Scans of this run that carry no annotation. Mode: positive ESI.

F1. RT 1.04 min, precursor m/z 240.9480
<pre>
{91.0755, 859}
{107.0400, 593}
{112.9607, 578}
{118.9799, 518}
{133.0896, 622}
{134.9784, 682}
{147.9453, 593}
{149.1289, 607}
{150.9497, 548}
{156.9444, 667}
{162.9729, 10000}
{164.9621, 845}
{165.9424, 622}
{168.0124, 637}
{168.9268, 726}
{178.9613, 1185}
{179.9617, 518}
{180.9482, 711}
{180.9828, 4534}
{192.9761, 667}
{193.9781, 533}
{198.9965, 518}
{202.0622, 637}
{209.1154, 711}
{216.9250, 533}
</pre>

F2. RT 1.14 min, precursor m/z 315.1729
<pre>
{146.0082, 2446}
{158.9628, 2873}
{162.9705, 1968}
{166.9952, 2287}
{178.9465, 2075}
{180.9858, 4627}
{181.9696, 1916}
{185.8666, 2075}
{188.9723, 2606}
{200.9635, 2287}
{207.9947, 1862}
{235.0543, 2287}
{235.0899, 1968}
{236.9180, 2341}
{237.1478, 2022}
{238.9778, 2873}
{240.9917, 4043}
{254.9448, 2606}
{256.9517, 1968}
{277.0507, 2659}
{296.2936, 1968}
{300.9636, 2713}
{313.1749, 2235}
{313.2078, 10000}
{313.2580, 2341}
</pre>

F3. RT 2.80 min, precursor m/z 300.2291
<pre>
{119.9536, 2840}
{125.0945, 3906}
{131.0872, 3197}
{140.1431, 9705}
{147.0671, 3078}
{162.9744, 5266}
{197.1242, 3197}
{200.9705, 2900}
{209.1514, 5680}
{220.1065, 4379}
{223.1430, 3254}
{226.9942, 3197}
{240.9891, 10000}
{253.1528, 3551}
{255.1514, 3197}
{257.2504, 4617}
{258.2574, 2959}
{263.0309, 2959}
{263.7329, 6394}
{275.2579, 3019}
{276.0129, 3137}
{278.9266, 4439}
{280.1735, 3137}
{282.1898, 3197}
{285.2703, 3019}
{285.9429, 3254}
{292.2633, 2959}
{298.3114, 3906}
</pre>

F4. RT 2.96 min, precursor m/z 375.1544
<pre>
{123.0795, 2595}
{137.0920, 2254}
{139.0773, 2553}
{158.9643, 2042}
{160.1331, 2425}
{168.9413, 2212}
{169.1069, 2340}
{177.0929, 2086}
{188.9792, 2042}
{200.0999, 2254}
{225.1662, 2042}
{231.1355, 2042}
{235.1463, 2086}
{243.1007, 3105}
{259.1301, 4553}
{275.1634, 2894}
{280.1146, 2128}
{281.9260, 2340}
{289.1014, 2297}
{296.9326, 2171}
{297.1741, 2937}
{329.2121, 2254}
{342.1796, 2510}
{343.1898, 10000}
{344.1914, 3233}
{357.2086, 3574}
{373.1310, 3404}
{373.1979, 8684}
</pre>

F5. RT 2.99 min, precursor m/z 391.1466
<pre>
{149.0238, 3873}
{167.0353, 1830}
{187.1100, 1401}
{189.0914, 1426}
{197.0796, 1378}
{203.1012, 1686}
{205.1221, 1853}
{207.0960, 1949}
{245.1576, 1615}
{259.1296, 2995}
{261.1471, 4632}
{269.1630, 1449}
{273.1509, 2423}
{274.1615, 1378}
{287.1615, 2518}
{291.1565, 1996}
{293.1657, 1378}
{313.1752, 1805}
{341.1677, 2304}
{343.1909, 1497}
{357.1689, 2185}
{357.2023, 1734}
{359.1834, 10000}
{360.1828, 3897}
{361.2005, 2162}
{375.2062, 1354}
{389.1895, 7243}
{389.2559, 1758}
</pre>

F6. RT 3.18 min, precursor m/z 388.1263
<pre>
{120.0558, 2712}
{131.0869, 2512}
{143.0975, 2664}
{149.0229, 2512}
{157.1076, 2412}
{191.1104, 2563}
{201.0929, 2712}
{204.0482, 2664}
{215.1019, 3970}
{221.1423, 2612}
{233.1542, 2815}
{243.1037, 2764}
{243.1325, 2462}
{245.1552, 2563}
{257.1105, 3215}
{271.1672, 2612}
{275.1248, 2764}
{275.1600, 2664}
{287.1596, 10000}
{297.1546, 2664}
{300.2431, 2462}
{340.1445, 2512}
{341.1754, 4473}
{356.1644, 2462}
{357.1674, 2864}
{357.2022, 3315}
{359.1797, 9951}
{371.1812, 2815}
</pre>

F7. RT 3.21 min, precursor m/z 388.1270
<pre>
{107.0845, 2168}
{139.0214, 2378}
{159.0786, 1923}
{173.0820, 2028}
{179.0461, 2448}
{185.0926, 1783}
{213.0905, 3147}
{215.1034, 7656}
{229.0881, 1853}
{231.1004, 3286}
{243.1346, 2761}
{253.1366, 2168}
{257.1161, 2588}
{259.1308, 2551}
{271.1298, 2133}
{273.1043, 2693}
{287.1620, 10000}
{288.1626, 2551}
{308.9746, 2133}
{320.1814, 1888}
{331.1871, 1783}
{339.1949, 2378}
{350.1375, 2098}
{356.1582, 2063}
{357.1621, 8950}
{359.1871, 2203}
{373.1942, 4929}
{386.2922, 2168}
</pre>

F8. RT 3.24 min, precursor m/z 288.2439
<pre>
{105.0719, 3921}
{120.1018, 4483}
{121.1048, 5202}
{145.1263, 4640}
{168.0705, 3679}
{172.1139, 3522}
{173.9804, 3841}
{183.0785, 3602}
{191.0747, 3679}
{191.1820, 3841}
{206.1631, 3360}
{208.1423, 3441}
{217.1176, 10000}
{221.9850, 3841}
{227.0899, 4560}
{244.2670, 3841}
{245.1555, 4721}
{249.0940, 4083}
{254.1667, 4002}
{260.1500, 4083}
{261.0785, 3602}
{265.0994, 3679}
{271.2068, 3522}
{272.1613, 3841}
{273.2198, 4483}
{279.1524, 5121}
{281.0508, 3760}
{286.1206, 6562}
</pre>

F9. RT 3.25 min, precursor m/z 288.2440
<pre>
{102.0930, 1288}
{120.1017, 1124}
{125.0298, 1124}
{133.8238, 1124}
{158.1221, 1242}
{160.1353, 1148}
{163.1079, 1100}
{168.0705, 1124}
{171.1137, 2224}
{174.0407, 1405}
{176.9865, 1288}
{178.1789, 1476}
{201.0816, 1218}
{203.0902, 1100}
{206.1260, 1335}
{217.1174, 1920}
{217.1608, 1148}
{227.1018, 1171}
{229.0764, 1195}
{231.2107, 1100}
{247.1828, 1195}
{268.9960, 1265}
{271.1707, 1171}
{273.2163, 2928}
{286.1190, 10000}
{286.1747, 1382}
{286.2783, 2390}
{286.3131, 3466}
</pre>

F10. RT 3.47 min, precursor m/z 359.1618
<pre>
{135.0770, 5050}
{150.0992, 4947}
{154.0797, 5153}
{158.9618, 5050}
{175.0770, 4844}
{183.1165, 6496}
{187.1037, 4741}
{204.9880, 5359}
{206.9557, 5153}
{217.0176, 5565}
{237.1371, 8245}
{243.1283, 4741}
{245.1559, 4638}
{255.1643, 5256}
{266.0638, 4638}
{274.1121, 5153}
{274.2208, 5256}
{281.0446, 4638}
{281.1146, 5153}
{289.2063, 8557}
{309.8713, 5978}
{323.0859, 4741}
{325.1766, 4947}
{328.1995, 5359}
{342.2111, 5565}
{356.2753, 5462}
{357.1603, 7008}
{357.2035, 10000}
</pre>

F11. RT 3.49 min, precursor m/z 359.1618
<pre>
{118.0865, 2100}
{128.0722, 3289}
{136.0083, 2603}
{136.9732, 2147}
{138.0209, 2009}
{142.0002, 2328}
{151.0759, 1872}
{158.0698, 1963}
{168.9619, 2603}
{217.1582, 2649}
{222.0208, 2603}
{229.0406, 1963}
{237.1186, 2557}
{239.1423, 1872}
{241.2023, 1918}
{243.1347, 2009}
{251.0580, 2328}
{260.1407, 1827}
{268.0181, 3333}
{273.1837, 2009}
{274.1910, 1963}
{279.0364, 1827}
{288.9160, 1872}
{297.1485, 2100}
{307.1588, 2922}
{327.2146, 3379}
{343.2094, 3517}
{357.2023, 10000}
</pre>

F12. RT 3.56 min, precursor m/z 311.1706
<pre>
{101.0219, 2746}
{103.0542, 1814}
{127.1505, 1716}
{136.9740, 3677}
{144.0994, 1961}
{149.0284, 2746}
{155.1066, 1814}
{161.1066, 2059}
{163.1514, 1814}
{165.1323, 1765}
{175.1138, 2207}
{177.0891, 2207}
{201.0270, 2059}
{219.1124, 2207}
{230.9532, 1912}
{233.1122, 2597}
{233.9577, 1912}
{236.9593, 1863}
{245.0789, 1765}
{246.0353, 1814}
{248.9736, 2597}
{259.1436, 2059}
{272.1814, 1814}
{273.2133, 2304}
{294.1068, 2157}
{309.1206, 1814}
{309.1649, 2108}
{309.2054, 10000}
</pre>

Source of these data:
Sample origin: Cyanobacteria
Mass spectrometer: maXis
Preparation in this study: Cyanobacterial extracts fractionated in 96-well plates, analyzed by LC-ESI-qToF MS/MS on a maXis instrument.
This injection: method: LC-ESI-qToF MS/MS, maXis
Data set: Cyanobacteria
MassIVE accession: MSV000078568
